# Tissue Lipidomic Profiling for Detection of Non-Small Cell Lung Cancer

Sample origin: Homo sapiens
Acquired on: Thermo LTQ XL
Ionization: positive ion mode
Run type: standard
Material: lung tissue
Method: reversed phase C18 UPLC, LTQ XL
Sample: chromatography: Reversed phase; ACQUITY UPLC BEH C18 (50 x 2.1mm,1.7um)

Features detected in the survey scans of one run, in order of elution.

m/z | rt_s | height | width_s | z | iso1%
330.3374 | 190 | 2.4e3 | 19 | - | -
64.0162 | 190 | 2.0e3 | 39 | - | -
104.1058 | 190 | 1.7e3 | 41 | - | -
279.1636 | 190 | 1.4e3 | 17 | - | -
244.1911 | 190 | 1.3e3 | 17 | - | -
464.3689 | 192 | 1.2e4 | 31 | 1 | 29
130.0859 | 192 | 3.1e3 | 17 | - | -
205.0731 | 192 | 2.6e3 | 27 | - | -
177.0057 | 192 | 2.0e3 | 104 | - | -
384.3582 | 192 | 1.7e3 | 22 | - | -
484.4660 | 192 | 1.6e3 | 15 | - | -
428.3338 | 192 | 1.6e3 | 31 | - | -
117.1011 | 192 | 1.6e3 | 63 | - | -
178.1579 | 192 | 1.4e3 | 44 | - | -
53.5413 | 192 | 1.2e3 | 36 | - | -
60.4435 | 192 | 1.2e3 | 34 | - | -
100.0746 | 194 | 1.1e4 | 120 | - | -
618.9449 | 194 | 2.0e3 | 34 | - | -
125.1062 | 194 | 1.6e3 | 36 | - | -
181.1319 | 194 | 1.0e3 | 19 | - | -
419.3117 | 197 | 8.9e3 | 19 | 1 | 22
419.3178 | 197 | 3.9e3 | 24 | - | -
178.1232 | 197 | 1.5e3 | 53 | - | -
524.6438 | 197 | 1.4e3 | 46 | - | -
171.1498 | 199 | 4.5e3 | 15 | - | -
422.2903 | 199 | 4.1e3 | 15 | - | -
355.3696 | 199 | 2.0e3 | 15 | - | -
160.1321 | 199 | 1.2e3 | 19 | - | -
68.7733 | 199 | 1.1e3 | 41 | - | -
144.9817 | 202 | 4.3e3 | 15 | - | -
355.3650 | 202 | 4.3e3 | 15 | - | -
167.0135 | 202 | 2.9e3 | 15 | - | -
200.1629 | 202 | 2.3e3 | 22 | - | -
967.0992 | 202 | 2.1e3 | 34 | - | -
205.0869 | 202 | 1.7e3 | 17 | - | -
241.7774 | 202 | 1.5e3 | 34 | - | -
254.1579 | 202 | 1.5e3 | 27 | - | -
288.9198 | 202 | 1.4e3 | 27 | - | -
149.0221 | 202 | 1.1e3 | 19 | - | -
113.1062 | 204 | 1.2e4 | 68 | - | -
429.8257 | 204 | 2.7e3 | 24 | - | -
188.1269 | 204 | 1.5e3 | 31 | - | -
315.7897 | 204 | 1.4e3 | 36 | - | -
199.2947 | 207 | 4.8e3 | 34 | - | -
256.1762 | 207 | 4.8e3 | 15 | - | -
325.2176 | 207 | 2.8e3 | 75 | - | -
110.0592 | 207 | 2.7e3 | 19 | - | -
205.1187 | 207 | 2.6e3 | 31 | - | -
210.1321 | 207 | 2.5e3 | 65 | - | -
88.5748 | 207 | 1.8e3 | 89 | - | -
126.0538 | 207 | 1.7e3 | 27 | - | -
360.1779 | 207 | 1.6e3 | 29 | - | -
131.1168 | 207 | 1.6e3 | 73 | - | -
187.1264 | 207 | 1.5e3 | 12 | - | -
159.1114 | 207 | 1.5e3 | 31 | - | -
139.0854 | 207 | 1.4e3 | 27 | - | -
96.0465 | 209 | 6.1e3 | 12 | - | -
166.0866 | 209 | 2.6e3 | 22 | - | -
171.9903 | 209 | 2.2e3 | 27 | - | -
199.2883 | 209 | 1.8e3 | 24 | - | -
231.1150 | 209 | 1.6e3 | 22 | - | -
69.6355 | 209 | 1.3e3 | 22 | - | -
152.0987 | 209 | 1.1e3 | 27 | - | -
177.0342 | 211 | 2.7e3 | 15 | - | -
1229.8989 | 211 | 1.8e3 | 41 | - | -
186.1476 | 211 | 1.7e3 | 75 | - | -
163.1231 | 211 | 1.6e3 | 19 | - | -
180.0809 | 211 | 1.5e3 | 12 | - | -
95.0592 | 211 | 1.5e3 | 39 | - | -
139.1217 | 214 | 2.7e3 | 162 | - | -
62.0591 | 214 | 1.4e3 | 29 | - | -
360.3602 | 214 | 1.2e3 | 22 | - | -
330.2624 | 214 | 1.1e3 | 24 | - | -
138.0567 | 219 | 2.4e3 | 15 | - | -
158.9634 | 219 | 1.9e3 | 17 | - | -
199.3014 | 219 | 1.6e3 | 15 | - | -
407.3281 | 219 | 1.4e3 | 36 | - | -
137.0456 | 219 | 1.2e3 | 36 | - | -
186.1111 | 219 | 1.1e3 | 17 | - | -
191.0392 | 219 | 1.1e3 | 36 | - | -
130.1586 | 221 | 3.9e3 | 10 | - | -
86.0589 | 221 | 2.2e3 | 24 | - | -
155.1165 | 221 | 1.7e3 | 17 | - | -
1229.8758 | 221 | 1.3e3 | 17 | - | -
670.4612 | 224 | 5.5e3 | 12 | - | -
698.4929 | 224 | 4.7e3 | 15 | 1 | 57
797.1714 | 224 | 3.2e3 | 48 | - | -
238.0485 | 224 | 2.2e3 | 212 | - | -
148.0762 | 224 | 2.0e3 | 48 | - | -
158.0801 | 224 | 1.5e3 | 63 | - | -
102.1251 | 226 | 6.1e3 | 17 | - | -
314.2668 | 226 | 1.8e3 | 87 | - | -
143.1530 | 226 | 1.5e3 | 44 | - | -
137.1062 | 226 | 1.3e3 | 19 | - | -
113.0699 | 226 | 1.2e3 | 48 | - | -
151.0339 | 226 | 1.1e3 | 17 | - | -
54.0941 | 226 | 1.0e3 | 15 | - | -
114.0539 | 226 | 9.7e2 | 12 | - | -
284.1692 | 226 | 9.4e2 | 24 | - | -
125.0696 | 228 | 2.1e3 | 97 | - | -
182.9837 | 228 | 2.0e3 | 44 | - | -
168.0149 | 228 | 1.2e3 | 34 | - | -
280.5220 | 228 | 1.0e3 | 22 | - | -
384.3339 | 231 | 5.2e3 | 46 | - | -
429.3898 | 231 | 3.1e3 | 29 | - | -
290.2681 | 231 | 1.5e3 | 15 | - | -
186.0445 | 233 | 4.7e3 | 56 | - | -
197.1290 | 233 | 3.1e3 | 12 | - | -
237.0920 | 233 | 2.8e3 | 39 | - | -
174.1275 | 233 | 2.4e3 | 17 | - | -
168.1239 | 233 | 2.4e3 | 39 | - | -
457.4378 | 233 | 2.2e3 | 27 | - | -
288.9203 | 233 | 1.8e3 | 46 | - | -
186.9795 | 233 | 1.8e3 | 39 | - | -
244.1915 | 233 | 1.7e3 | 17 | - | -
60.4454 | 233 | 1.3e3 | 89 | - | -
186.2204 | 233 | 1.1e3 | 22 | - | -
618.9541 | 236 | 2.2e3 | 17 | - | -
238.0504 | 236 | 1.7e3 | 27 | - | -
213.1511 | 236 | 1.6e3 | 73 | - | -
315.7941 | 236 | 1.4e3 | 17 | - | -
388.3906 | 236 | 1.4e3 | 80 | - | -
190.1234 | 236 | 1.1e3 | 12 | - | -
96.0466 | 238 | 6.8e3 | 58 | - | -
161.0696 | 238 | 5.0e3 | 36 | - | -
324.2189 | 238 | 4.9e3 | 24 | - | -
268.0766 | 238 | 1.5e3 | 24 | - | -
241.7838 | 238 | 1.4e3 | 24 | - | -
213.0051 | 238 | 1.4e3 | 24 | - | -
164.1439 | 238 | 1.3e3 | 56 | - | -
116.0804 | 238 | 1.1e3 | 29 | - | -
197.3828 | 241 | 6.9e3 | 24 | - | -
102.1253 | 241 | 4.6e3 | 29 | - | -
406.3307 | 241 | 4.5e3 | 72 | - | -
401.3704 | 241 | 3.0e3 | 135 | - | -
427.3887 | 241 | 1.9e3 | 53 | - | -
161.1061 | 241 | 1.9e3 | 119 | - | -
236.1114 | 241 | 1.8e3 | 31 | - | -
231.1147 | 241 | 1.3e3 | 39 | - | -
197.3029 | 241 | 1.3e3 | 12 | - | -
401.3743 | 243 | 1.9e3 | 24 | - | -
199.3024 | 243 | 1.6e3 | 24 | - | -
125.1063 | 243 | 1.4e3 | 19 | - | -
126.0538 | 243 | 1.1e3 | 22 | - | -
116.0695 | 245 | 6.6e3 | 85 | - | -
102.1291 | 245 | 3.4e3 | 41 | - | -
212.1503 | 245 | 3.4e3 | 104 | - | -
284.2932 | 245 | 1.3e3 | 36 | - | -
197.4636 | 245 | 1.2e3 | 15 | - | -
328.2863 | 248 | 6.4e3 | 24 | 1 | 22
197.3850 | 248 | 5.9e3 | 12 | - | -
196.1539 | 248 | 2.6e3 | 15 | - | -
109.0748 | 248 | 2.4e3 | 29 | - | -
196.1246 | 248 | 2.0e3 | 157 | - | -
138.0563 | 248 | 1.6e3 | 19 | - | -
218.2099 | 248 | 1.5e3 | 41 | - | -
338.3261 | 250 | 2.3e3 | 31 | - | -
213.1514 | 250 | 1.6e3 | 26 | - | -
360.1775 | 250 | 1.5e3 | 36 | - | -
54.0632 | 250 | 1.5e3 | 22 | - | -
374.3468 | 253 | 3.3e3 | 46 | - | -
279.0916 | 253 | 1.7e3 | 63 | - | -
197.3874 | 255 | 7.4e3 | 10 | - | -
457.4386 | 255 | 2.5e3 | 101 | - | -
1229.9946 | 255 | 2.0e3 | 12 | - | -
184.1696 | 255 | 1.9e3 | 34 | - | -
388.3941 | 255 | 1.6e3 | 36 | - | -
153.1009 | 255 | 1.6e3 | 63 | - | -
191.0350 | 255 | 1.3e3 | 55 | - | -
199.2922 | 257 | 5.2e3 | 24 | - | -
384.3581 | 257 | 2.7e3 | 77 | - | -
62.0591 | 257 | 2.3e3 | 39 | - | -
239.1495 | 257 | 2.2e3 | 41 | - | -
133.1040 | 257 | 2.1e3 | 133 | - | -
130.1213 | 257 | 1.9e3 | 19 | - | -
158.0953 | 257 | 1.4e3 | 24 | - | -
171.1498 | 260 | 5.5e3 | 34 | - | -
386.3554 | 260 | 3.3e3 | 51 | - | -
142.9374 | 260 | 1.7e3 | 101 | - | -
360.3600 | 260 | 1.6e3 | 24 | - | -
146.1163 | 260 | 1.6e3 | 14 | - | -
158.0548 | 260 | 1.5e3 | 22 | - | -
223.1159 | 260 | 1.5e3 | 43 | - | -
124.0944 | 260 | 1.3e3 | 26 | - | -
69.6355 | 260 | 1.0e3 | 39 | - | -
797.1616 | 262 | 3.5e3 | 118 | - | -
429.8255 | 262 | 3.3e3 | 53 | - | -
437.3470 | 262 | 3.2e3 | 29 | - | -
412.3759 | 262 | 2.3e3 | 106 | - | -
371.3233 | 262 | 1.8e3 | 34 | - | -
121.1249 | 262 | 1.7e3 | 19 | - | -
143.0803 | 262 | 1.6e3 | 51 | - | -
158.1171 | 262 | 1.6e3 | 24 | - | -
53.5428 | 262 | 1.2e3 | 53 | - | -
199.2844 | 262 | 1.1e3 | 19 | - | -
83.0735 | 262 | 9.2e2 | 48 | - | -
197.3828 | 265 | 7.5e3 | 58 | - | -
556.5242 | 265 | 7.2e3 | 17 | 1 | 50
431.4073 | 265 | 3.9e3 | 104 | - | -
431.3861 | 265 | 3.5e3 | 145 | - | -
